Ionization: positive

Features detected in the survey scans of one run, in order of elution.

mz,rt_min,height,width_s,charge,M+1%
577.502,17.24,5.0e1,28,-,-
524.472,17.24,4.7e1,10,-,-
691.620,17.24,4.0e1,5,-,-
146.983,17.24,3.5e1,9,-,-
182.188,17.24,3.4e1,14,-,-
643.533,17.25,4.7e1,3,-,-
586.474,17.25,4.6e1,6,-,-
546.455,17.25,4.1e1,9,-,-
587.484,17.25,3.9e1,5,-,-
561.465,17.25,3.3e1,6,-,-
464.349,17.25,3.3e1,4,-,-
488.339,17.25,2.2e1,6,-,-
702.799,17.25,2.0e1,5,-,-
484.450,17.25,1.8e1,4,-,-
452.381,17.25,1.4e1,7,-,-
591.518,17.26,5.6e1,11,-,-
663.603,17.26,5.6e1,4,-,-
730.643,17.26,4.2e1,4,-,-
959.473,17.26,4.1e1,5,-,-
625.605,17.26,3.9e1,2,-,-
655.531,17.26,3.5e1,11,-,-
537.869,17.26,2.3e1,9,-,-
583.445,17.26,1.6e1,4,-,-
870.717,17.26,1.3e1,3,-,-
600.490,17.27,4.4e1,5,-,-
508.444,17.27,3.4e1,3,-,-
572.473,17.27,3.4e1,4,-,-
197.975,17.27,3.1e1,6,-,-
747.480,17.27,2.9e1,4,-,-
718.655,17.28,4.8e1,7,-,-
469.898,17.28,4.2e1,10,-,-
525.488,17.28,2.7e1,5,-,-
659.563,17.28,4.8e1,13,-,-
586.486,17.28,4.3e1,6,-,-
522.461,17.28,3.8e1,7,-,-
573.456,17.28,3.4e1,3,-,-
756.667,17.28,2.3e1,5,-,-
492.411,17.28,2.2e1,8,-,-
792.550,17.28,1.8e1,5,-,-
747.469,17.29,4.5e1,4,-,-
